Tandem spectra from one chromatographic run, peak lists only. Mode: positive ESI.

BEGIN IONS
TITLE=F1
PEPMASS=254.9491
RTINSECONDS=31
119.019 12
147.985 12
174.986 15
180.925 14
198.846 16
198.930 42
199.928 17
200.928 19
203.929 13
216.937 69
216.989 12
219.932 13
234.951 100
235.949 23
236.948 39
242.931 23
249.944 11
252.958 56
END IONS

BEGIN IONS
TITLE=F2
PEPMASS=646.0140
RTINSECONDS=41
204.187 11
207.121 11
363.083 11
386.892 9
409.862 11
451.338 11
453.520 11
469.103 13
472.800 9
498.930 11
501.869 11
506.793 10
535.868 10
545.776 9
549.829 12
591.781 10
644.011 100
644.109 15
END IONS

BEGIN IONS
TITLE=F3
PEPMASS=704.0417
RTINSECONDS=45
284.188 7
299.048 6
358.834 7
396.811 7
429.836 6
475.371 6
499.960 6
503.812 9
513.248 8
522.322 6
542.322 6
562.269 6
583.766 6
602.021 13
608.670 6
644.010 100
645.015 25
686.005 8
END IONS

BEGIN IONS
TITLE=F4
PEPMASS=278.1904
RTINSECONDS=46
84.959 12
91.052 12
105.074 14
115.073 12
134.946 12
136.928 12
140.843 12
141.067 12
149.022 18
156.938 13
191.087 13
191.952 14
198.926 14
203.086 15
233.137 16
234.913 13
234.953 100
248.952 16
END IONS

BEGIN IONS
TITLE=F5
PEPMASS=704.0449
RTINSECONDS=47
271.974 8
359.003 9
373.973 7
412.889 7
442.839 9
449.751 8
457.873 7
477.970 7
488.189 7
540.014 7
553.919 9
563.018 7
589.095 9
602.025 8
644.008 100
645.008 45
648.733 8
688.002 7
END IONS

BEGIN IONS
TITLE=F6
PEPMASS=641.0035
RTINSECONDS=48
169.041 57
333.954 58
379.874 59
382.381 83
392.287 66
446.858 63
455.830 63
456.819 91
466.437 85
470.292 75
481.794 64
504.116 67
508.817 62
538.251 68
541.193 64
560.197 61
571.246 65
602.034 100
END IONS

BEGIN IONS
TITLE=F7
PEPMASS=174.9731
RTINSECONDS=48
78.988 12
88.985 13
94.895 10
106.994 25
120.952 16
123.016 11
124.973 10
129.057 10
130.064 13
135.976 10
135.999 10
138.951 43
140.956 17
148.968 10
152.962 11
156.960 29
158.969 18
174.975 100
END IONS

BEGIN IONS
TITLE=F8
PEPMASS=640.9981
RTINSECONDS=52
308.859 25
337.107 27
367.833 30
368.884 21
373.869 24
418.812 27
430.865 21
448.313 24
470.442 28
481.283 24
482.287 27
489.323 24
489.732 22
538.020 22
540.014 30
560.785 22
602.029 100
622.073 24
END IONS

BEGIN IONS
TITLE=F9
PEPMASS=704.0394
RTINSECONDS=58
83.019 11
84.957 12
268.015 11
428.850 11
456.458 13
481.959 11
513.775 14
514.943 11
535.796 12
539.132 12
543.461 12
561.218 11
568.114 11
582.027 12
602.019 18
644.009 100
645.021 22
685.982 16
END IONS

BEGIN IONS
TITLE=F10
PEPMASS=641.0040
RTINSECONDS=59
308.915 47
331.219 57
352.905 47
365.838 60
377.287 46
395.810 54
404.407 45
438.912 47
446.860 54
453.981 52
459.295 53
462.218 56
470.921 65
498.809 66
538.011 69
541.641 46
574.757 51
602.016 100
END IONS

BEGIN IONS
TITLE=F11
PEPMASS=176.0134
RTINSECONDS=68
80.983 29
84.957 36
92.049 31
92.899 27
102.015 30
106.992 60
116.974 27
120.953 25
121.027 25
125.005 29
133.979 34
136.067 29
138.951 93
142.986 30
156.962 100
158.992 29
170.963 37
174.092 27
END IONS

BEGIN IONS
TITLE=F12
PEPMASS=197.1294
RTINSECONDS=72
98.060 14
108.013 11
116.985 11
134.940 20
138.958 39
140.960 12
148.973 13
149.061 11
154.074 11
154.943 11
156.966 46
158.969 15
171.980 13
173.940 11
174.979 100
176.980 25
178.073 11
180.947 11
END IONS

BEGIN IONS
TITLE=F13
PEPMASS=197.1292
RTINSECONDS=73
106.993 9
120.954 22
131.004 8
137.070 9
138.952 53
139.951 9
154.071 11
154.086 9
156.964 36
157.964 13
158.968 11
158.995 9
163.965 8
164.939 9
174.975 100
175.975 10
176.979 19
192.981 14
END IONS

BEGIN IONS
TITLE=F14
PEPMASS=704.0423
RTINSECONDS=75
134.912 5
242.084 6
288.899 6
413.912 7
416.846 5
439.470 7
490.829 6
505.961 5
518.997 6
532.333 7
546.264 6
555.957 6
579.466 6
608.741 7
643.802 6
644.008 100
645.012 15
645.095 7
END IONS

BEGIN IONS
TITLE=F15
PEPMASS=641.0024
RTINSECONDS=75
331.956 39
365.010 43
369.738 38
405.928 41
428.854 64
438.841 40
446.862 41
462.727 46
468.849 40
470.176 39
481.833 44
488.423 45
496.407 48
529.781 45
532.337 47
559.435 40
602.018 100
622.023 64
END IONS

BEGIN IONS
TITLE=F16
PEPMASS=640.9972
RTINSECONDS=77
125.991 56
214.961 56
227.984 58
289.048 55
323.120 63
329.000 59
350.374 64
433.130 60
451.842 59
460.980 58
498.259 58
508.791 56
522.086 55
533.750 59
568.854 65
602.018 76
603.027 100
622.026 57
END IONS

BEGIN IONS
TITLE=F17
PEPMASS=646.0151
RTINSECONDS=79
244.993 10
252.085 11
299.193 11
335.216 8
376.827 7
394.167 8
402.403 8
405.247 9
416.346 8
453.808 9
477.797 8
480.447 7
534.821 8
555.338 8
559.835 10
623.313 8
644.011 100
644.109 8
END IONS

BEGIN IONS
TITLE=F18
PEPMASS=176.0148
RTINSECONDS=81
78.986 59
84.959 85
88.953 44
88.982 44
118.922 56
120.953 38
122.948 91
124.084 49
134.942 41
138.952 100
140.962 56
150.957 47
156.968 76
157.961 67
158.964 44
163.063 42
168.063 41
172.964 51
END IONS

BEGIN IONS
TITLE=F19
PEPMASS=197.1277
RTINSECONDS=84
100.078 10
101.926 10
116.975 15
120.956 17
122.952 10
134.946 15
138.861 10
138.952 57
140.958 17
143.953 11
154.074 9
155.993 9
156.965 60
161.001 10
174.975 100
175.973 9
176.979 25
192.978 25
END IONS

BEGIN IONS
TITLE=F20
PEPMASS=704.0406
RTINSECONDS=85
84.913 8
135.000 5
321.211 5
448.997 5
452.796 5
467.804 5
480.412 5
482.815 5
506.811 5
524.491 5
526.455 5
527.336 6
542.063 5
574.858 5
602.018 13
644.010 100
645.010 23
647.023 5
END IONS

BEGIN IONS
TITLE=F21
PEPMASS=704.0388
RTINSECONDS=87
416.906 8
455.372 7
466.790 8
472.826 10
479.985 7
484.827 7
501.139 9
540.906 7
549.465 8
552.835 7
622.033 15
643.070 8
644.006 100
645.009 24
646.019 14
652.628 8
673.754 9
685.964 11
END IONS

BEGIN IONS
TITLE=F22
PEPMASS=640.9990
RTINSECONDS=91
191.960 51
230.987 71
298.004 49
302.237 50
352.375 49
352.868 56
389.367 56
416.119 67
427.320 60
430.796 50
436.101 48
483.405 49
496.725 54
497.581 58
511.829 56
540.005 50
602.016 100
635.321 56
END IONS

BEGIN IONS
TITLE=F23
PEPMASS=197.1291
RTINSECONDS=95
106.993 14
107.063 11
109.011 10
118.924 11
120.951 35
124.132 11
131.054 10
136.097 10
136.928 10
138.961 89
139.957 15
154.072 23
156.963 57
157.979 10
158.970 13
166.962 10
174.975 100
176.979 18
END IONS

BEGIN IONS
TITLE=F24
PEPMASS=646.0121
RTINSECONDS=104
205.052 9
384.889 8
391.921 11
407.860 10
432.840 9
456.972 8
468.122 9
471.785 12
476.772 9
479.811 11
480.939 9
484.363 9
525.457 10
527.345 8
534.407 9
571.992 9
574.729 9
644.010 100
END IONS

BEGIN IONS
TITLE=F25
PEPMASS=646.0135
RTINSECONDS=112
357.224 8
379.166 10
387.248 9
392.369 10
396.855 9
398.770 8
428.842 9
430.870 11
438.316 9
439.020 9
446.847 9
457.827 13
486.820 10
490.803 10
492.322 10
554.930 9
644.010 100
646.016 9
END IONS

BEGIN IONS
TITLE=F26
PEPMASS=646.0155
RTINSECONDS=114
197.081 9
347.904 10
373.966 9
391.736 10
410.872 12
420.840 9
442.312 10
446.772 8
449.806 9
454.816 9
460.847 10
464.794 9
466.523 12
478.853 9
485.860 10
533.824 9
549.190 9
644.008 100
END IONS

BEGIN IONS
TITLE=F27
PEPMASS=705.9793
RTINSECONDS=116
86.910 7
294.931 6
375.154 7
456.101 7
508.855 6
519.092 7
529.305 6
539.986 6
546.872 6
548.240 6
582.018 7
602.017 11
644.007 100
644.092 11
645.018 24
645.088 8
646.032 6
705.981 15
END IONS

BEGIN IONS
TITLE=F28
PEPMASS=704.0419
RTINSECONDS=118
211.145 6
361.788 8
376.908 9
391.873 7
454.761 6
483.772 7
489.306 6
494.842 7
505.429 8
520.452 7
524.751 6
543.248 8
558.824 8
602.025 21
639.732 6
644.009 100
645.009 17
646.004 14
END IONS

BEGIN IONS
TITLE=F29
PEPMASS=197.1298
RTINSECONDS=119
109.018 13
120.951 20
122.944 18
123.036 15
134.942 24
138.952 31
138.964 35
139.951 12
148.094 13
152.952 14
156.966 43
158.972 20
168.923 13
170.959 13
172.968 13
174.974 100
176.982 44
192.986 35
END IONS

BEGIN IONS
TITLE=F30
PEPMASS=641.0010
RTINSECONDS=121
130.003 56
308.912 47
353.851 49
407.812 50
422.244 67
431.324 56
441.811 55
446.859 68
495.804 53
512.393 49
516.383 55
549.288 53
553.971 53
591.766 48
602.021 100
604.025 85
608.086 50
637.974 63
END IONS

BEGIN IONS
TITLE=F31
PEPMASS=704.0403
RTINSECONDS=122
80.951 7
135.115 6
308.912 5
474.846 6
490.340 5
502.279 7
505.818 6
515.773 6
520.728 6
540.814 6
569.845 6
574.424 5
602.022 12
625.776 5
643.655 9
644.011 100
645.014 22
657.988 6
END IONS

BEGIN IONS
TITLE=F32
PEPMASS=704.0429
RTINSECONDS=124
195.052 7
352.338 7
357.423 8
426.819 8
482.396 8
542.424 7
549.684 7
562.882 9
566.784 8
583.184 9
593.431 8
598.828 9
602.038 8
617.851 10
618.276 8
635.315 8
644.007 100
645.010 23
END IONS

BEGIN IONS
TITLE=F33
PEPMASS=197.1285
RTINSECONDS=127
98.058 26
116.910 11
120.954 26
122.949 16
133.019 11
134.938 15
136.932 15
138.951 41
140.957 16
154.072 16
156.963 61
158.975 19
165.059 11
174.975 100
175.975 11
176.980 16
192.984 17
194.907 12
END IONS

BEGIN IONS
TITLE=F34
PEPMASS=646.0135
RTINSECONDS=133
275.015 12
399.851 11
405.287 11
410.856 10
412.122 11
432.832 11
450.393 11
451.308 10
452.407 10
456.424 10
493.805 12
501.143 10
505.371 10
518.825 11
554.794 10
611.242 12
643.897 10
644.008 100
END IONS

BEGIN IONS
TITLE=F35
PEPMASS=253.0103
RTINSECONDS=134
135.993 6
175.133 6
180.925 6
183.913 6
184.972 10
184.996 6
188.969 6
193.080 6
198.930 37
200.931 7
211.897 6
216.940 40
217.940 8
218.935 12
234.952 100
235.952 8
236.894 6
239.931 6
END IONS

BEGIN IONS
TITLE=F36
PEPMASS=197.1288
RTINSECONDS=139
77.039 12
84.961 12
95.108 12
106.993 11
112.026 12
116.976 13
120.953 26
122.950 12
134.939 18
137.015 13
138.954 46
152.952 14
153.062 12
154.072 19
156.964 39
158.965 18
174.974 100
176.979 22
END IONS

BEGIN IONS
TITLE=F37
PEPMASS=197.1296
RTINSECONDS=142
78.900 12
98.060 12
106.995 11
120.954 27
134.943 23
138.954 32
150.959 10
153.141 12
154.072 12
156.963 76
157.983 10
158.970 17
170.962 15
174.975 100
176.973 11
177.954 10
192.989 15
194.990 16
END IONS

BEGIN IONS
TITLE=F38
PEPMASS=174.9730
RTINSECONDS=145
84.961 14
90.901 21
92.902 12
96.996 11
98.986 12
106.995 17
107.051 10
112.988 16
133.009 15
138.127 13
138.934 11
138.954 14
142.984 19
148.012 13
156.961 24
158.969 16
172.977 12
174.974 100
END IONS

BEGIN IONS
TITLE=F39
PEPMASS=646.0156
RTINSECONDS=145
285.137 11
287.957 12
303.143 13
326.915 11
367.928 11
368.405 11
381.138 11
429.864 11
442.655 12
444.946 11
454.833 10
461.202 11
462.483 11
467.296 10
474.808 10
484.734 13
644.015 100
646.011 19
END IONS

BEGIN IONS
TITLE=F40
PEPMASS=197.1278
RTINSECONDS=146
100.078 9
106.992 13
108.053 7
120.949 10
138.952 30
140.962 17
151.038 7
152.955 9
154.075 19
156.965 34
158.973 14
160.026 7
170.968 13
174.974 100
175.977 8
176.982 18
185.069 7
194.909 8
END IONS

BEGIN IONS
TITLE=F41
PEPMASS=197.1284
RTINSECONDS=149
78.983 7
98.056 7
116.933 6
116.974 18
118.919 6
134.940 9
138.952 34
150.962 7
152.958 8
153.920 7
154.957 6
156.967 16
158.975 12
169.137 8
170.077 8
174.972 100
175.974 9
192.983 15
END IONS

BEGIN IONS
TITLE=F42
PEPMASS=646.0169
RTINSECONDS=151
136.044 11
138.061 11
155.083 11
256.074 9
434.815 10
438.317 8
446.848 9
461.821 10
468.242 9
506.874 12
512.717 13
528.784 9
530.806 9
534.835 9
605.081 10
622.031 8
644.010 100
646.010 9
END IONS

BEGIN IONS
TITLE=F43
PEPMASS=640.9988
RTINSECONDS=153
310.984 77
324.222 58
332.235 66
391.346 59
431.935 63
447.865 60
452.796 73
455.792 63
456.002 72
458.823 92
473.907 67
497.860 66
547.352 60
566.240 66
602.024 100
603.014 92
622.020 98
640.995 61
END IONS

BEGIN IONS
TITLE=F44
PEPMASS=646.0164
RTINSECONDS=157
121.001 8
258.092 6
298.142 7
351.928 7
370.989 8
372.917 7
433.275 9
463.279 8
464.182 7
469.973 6
482.820 6
510.793 9
513.303 8
556.482 8
622.028 10
622.212 7
628.889 7
644.008 100
END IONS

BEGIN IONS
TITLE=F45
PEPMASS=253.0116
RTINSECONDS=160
117.998 10
119.845 11
139.011 10
153.966 10
168.925 10
179.088 9
198.930 61
199.934 11
200.928 17
209.163 10
216.880 10
216.938 52
217.940 18
234.951 100
235.955 14
236.950 12
243.915 10
251.114 10
END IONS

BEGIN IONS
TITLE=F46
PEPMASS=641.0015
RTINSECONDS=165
105.986 46
126.055 43
216.877 47
314.316 47
398.996 50
411.824 40
413.358 40
415.831 58
433.097 48
446.864 54
456.836 50
458.780 40
458.814 51
481.807 41
527.477 44
562.028 53
602.029 100
603.018 64
END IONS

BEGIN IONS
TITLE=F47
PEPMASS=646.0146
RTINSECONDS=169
255.178 12
267.105 12
361.845 14
409.166 13
439.845 13
441.047 14
443.865 17
480.298 14
489.451 14
504.562 16
505.724 14
517.517 16
529.269 15
538.524 15
554.327 13
643.811 12
644.006 100
646.007 16
END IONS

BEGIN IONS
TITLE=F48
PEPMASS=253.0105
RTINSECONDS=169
97.991 11
98.992 12
142.984 11
156.975 22
179.940 11
185.916 13
188.969 15
198.929 34
200.945 11
203.915 11
216.942 40
217.938 11
218.938 11
230.929 15
234.950 100
235.955 19
236.950 16
248.938 11
END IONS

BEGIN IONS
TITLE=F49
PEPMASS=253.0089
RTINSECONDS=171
104.083 12
110.079 11
129.933 13
156.985 11
170.961 21
173.933 12
180.916 12
191.943 13
198.930 42
199.932 17
203.929 13
211.004 11
216.940 40
218.931 13
234.952 100
235.948 16
236.953 19
251.240 16
END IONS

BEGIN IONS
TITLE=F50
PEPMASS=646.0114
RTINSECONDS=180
133.046 10
270.109 12
304.900 13
307.903 11
346.109 12
361.845 11
384.316 15
387.221 12
391.347 11
396.899 12
430.852 14
442.898 12
446.869 11
474.860 11
480.887 12
485.847 14
495.796 11
644.009 100
END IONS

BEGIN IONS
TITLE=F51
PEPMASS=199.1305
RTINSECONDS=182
107.048 14
113.844 9
116.933 9
116.979 11
120.952 19
122.950 13
134.942 19
138.953 19
140.958 16
152.952 12
155.083 11
156.965 28
158.968 40
168.968 13
173.980 9
174.974 100
175.973 16
176.980 34
END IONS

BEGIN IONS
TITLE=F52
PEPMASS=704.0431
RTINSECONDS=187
158.056 10
389.881 10
441.857 11
454.333 9
487.935 9
501.308 9
527.747 12
545.790 9
553.821 9
564.912 11
565.872 9
591.375 12
602.030 10
644.011 100
645.009 28
646.028 17
648.086 9
680.823 9
END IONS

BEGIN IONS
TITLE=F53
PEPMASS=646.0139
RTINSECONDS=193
213.050 9
362.927 9
364.858 9
379.065 14
390.855 9
414.495 10
425.424 8
448.900 9
460.305 10
468.328 9
470.818 9
475.275 11
493.496 9
506.757 10
507.872 9
585.093 10
644.009 100
644.109 9
END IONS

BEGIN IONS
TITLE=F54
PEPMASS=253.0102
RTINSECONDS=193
98.987 19
117.002 12
117.995 11
130.084 11
134.945 15
165.039 11
175.936 11
176.950 11
183.070 13
191.944 11
198.933 46
199.927 22
205.160 11
216.944 35
231.994 12
234.950 100
235.949 12
236.945 12
END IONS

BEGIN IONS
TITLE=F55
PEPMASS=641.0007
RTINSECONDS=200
46.908 38
114.094 44
180.041 39
318.996 38
339.008 41
353.967 42
393.346 40
395.340 38
442.869 39
447.096 48
455.919 40
457.827 43
460.822 48
467.868 39
536.814 44
602.027 100
602.136 40
622.021 39
END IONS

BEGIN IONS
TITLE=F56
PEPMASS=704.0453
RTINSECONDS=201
190.125 7
347.151 9
437.493 8
442.923 7
471.202 8
499.427 8
508.450 7
524.282 7
531.356 7
540.269 9
602.014 11
617.549 7
622.033 10
622.722 7
629.223 8
644.011 100
645.011 17
681.713 9
END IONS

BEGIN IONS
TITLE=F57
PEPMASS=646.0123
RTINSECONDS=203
138.057 8
144.077 9
343.219 8
359.011 8
394.984 9
400.813 10
418.853 9
430.829 10
444.913 10
451.854 9
467.898 10
487.799 12
522.349 12
527.929 9
528.066 11
535.704 9
593.930 9
644.010 100
END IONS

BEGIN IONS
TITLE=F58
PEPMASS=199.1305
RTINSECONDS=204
106.999 12
118.937 9
120.951 12
122.949 14
134.946 11
138.950 47
139.951 10
140.961 11
144.930 10
156.963 65
166.988 10
169.991 9
174.974 100
175.971 21
176.979 37
178.036 9
181.992 11
194.986 13
END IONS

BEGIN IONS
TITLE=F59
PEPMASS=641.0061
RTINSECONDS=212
245.800 36
297.994 50
301.118 48
367.932 42
372.181 36
394.787 41
410.838 39
436.849 40
438.479 40
438.908 42
438.941 39
457.347 38
459.556 44
497.812 38
500.792 42
582.007 38
602.022 100
634.319 38
END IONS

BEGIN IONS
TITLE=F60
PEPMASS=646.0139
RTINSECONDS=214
129.098 12
169.067 12
245.053 13
319.053 13
353.967 11
387.131 14
397.844 12
400.853 14
431.522 12
456.510 14
494.796 12
497.280 12
505.487 12
518.282 12
522.145 13
561.351 12
644.010 100
646.023 13
END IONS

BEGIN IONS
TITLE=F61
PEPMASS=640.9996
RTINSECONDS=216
333.936 58
336.885 54
363.000 60
383.412 67
413.152 61
421.408 62
428.869 55
443.777 95
459.338 63
465.936 71
479.807 59
487.755 65
528.099 71
531.778 56
558.895 55
559.102 54
602.023 100
619.968 54
END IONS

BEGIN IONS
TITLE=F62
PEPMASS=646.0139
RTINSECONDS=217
138.053 8
364.144 8
368.680 9
376.349 8
387.177 11
387.902 8
390.423 10
415.905 8
416.842 8
427.797 9
441.419 9
454.814 8
482.894 8
486.097 10
507.836 10
539.909 8
549.834 8
644.012 100
END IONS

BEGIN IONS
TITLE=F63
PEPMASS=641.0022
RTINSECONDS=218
93.042 52
143.122 48
158.967 48
191.960 47
232.943 58
270.929 49
370.828 51
396.764 74
411.110 50
431.902 61
448.779 55
463.313 47
489.302 52
535.516 53
538.003 53
602.025 100
622.030 65
623.179 53
END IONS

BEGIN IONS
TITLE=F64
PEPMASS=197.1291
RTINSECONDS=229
103.917 11
106.991 11
116.929 11
117.069 11
118.924 11
118.947 11
138.953 20
139.958 13
140.961 11
141.921 11
153.043 11
154.075 12
154.972 11
156.963 74
158.971 12
170.962 11
174.973 100
176.934 14
END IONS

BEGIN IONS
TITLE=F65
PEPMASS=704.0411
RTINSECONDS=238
73.963 10
141.070 10
144.997 8
162.077 8
377.924 8
379.882 10
389.787 10
392.815 9
450.908 9
459.453 9
493.170 9
535.267 10
576.723 8
582.744 8
602.026 12
622.030 10
644.008 100
645.020 18
END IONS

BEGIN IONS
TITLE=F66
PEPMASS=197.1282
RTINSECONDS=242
84.957 11
91.054 10
105.010 14
116.932 17
122.955 10
124.986 11
125.006 12
128.989 10
136.928 10
138.959 21
153.971 12
155.981 11
156.964 29
163.015 11
174.972 100
175.970 14
176.979 17
194.991 15
END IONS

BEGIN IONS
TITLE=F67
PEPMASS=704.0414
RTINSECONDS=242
120.988 14
180.079 12
362.875 11
390.824 11
457.151 13
466.313 15
491.450 11
511.350 11
516.749 13
519.799 11
570.254 13
612.742 13
644.013 100
644.780 13
645.015 35
646.016 11
675.210 11
700.878 11
END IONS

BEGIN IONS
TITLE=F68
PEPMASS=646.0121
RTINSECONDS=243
168.063 11
200.996 12
246.077 12
283.177 14
360.278 11
409.830 12
443.371 13
445.181 11
457.249 11
457.806 13
466.815 14
501.735 11
524.860 14
538.907 12
547.259 11
588.782 11
644.010 100
646.011 11
END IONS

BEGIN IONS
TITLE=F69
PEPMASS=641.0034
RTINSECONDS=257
267.176 54
350.877 55
381.841 47
388.402 50
390.427 62
393.855 51
413.156 66
421.819 55
457.831 48
460.340 50
471.297 51
474.849 52
484.805 51
505.750 50
515.791 63
518.780 61
602.024 100
603.031 99
END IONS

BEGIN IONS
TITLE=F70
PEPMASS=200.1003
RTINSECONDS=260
95.060 9
111.026 9
114.950 14
123.036 9
125.004 11
133.101 9
136.958 14
136.996 10
138.954 20
156.962 59
158.970 10
160.094 10
168.964 13
170.965 10
174.974 100
175.974 15
176.978 49
194.999 10
END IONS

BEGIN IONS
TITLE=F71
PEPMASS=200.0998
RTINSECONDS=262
114.873 10
116.004 10
128.029 10
134.941 16
138.956 21
140.959 23
142.993 12
156.966 12
157.958 10
158.965 20
158.994 12
163.040 10
170.960 10
171.980 10
174.973 100
175.973 15
176.980 27
184.029 10
END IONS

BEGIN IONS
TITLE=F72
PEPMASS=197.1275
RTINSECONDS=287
78.985 10
80.987 12
81.923 10
116.930 9
120.953 15
130.956 9
136.046 11
136.945 9
138.953 23
139.949 10
156.965 47
164.024 9
168.061 9
174.975 100
175.973 13
176.978 16
192.985 15
193.977 9
END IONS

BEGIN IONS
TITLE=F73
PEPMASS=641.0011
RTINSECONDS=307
229.078 70
232.130 61
248.945 54
262.911 56
280.032 54
322.999 55
368.882 54
385.294 64
390.843 80
449.853 74
454.837 55
490.798 54
495.273 58
516.781 54
523.549 57
540.472 57
602.004 100
622.027 54
END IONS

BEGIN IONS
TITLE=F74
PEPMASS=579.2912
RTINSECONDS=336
301.141 100
302.146 28
305.115 11
311.882 15
328.081 11
361.320 12
369.367 17
374.373 12
374.874 12
384.877 12
390.855 11
392.393 11
393.347 12
394.878 13
396.976 14
409.910 11
415.775 16
419.422 12
END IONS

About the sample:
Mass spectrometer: maXis
Run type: blank
Method: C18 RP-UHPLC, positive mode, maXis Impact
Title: Breast Milk metabolomics - Solvent Screen
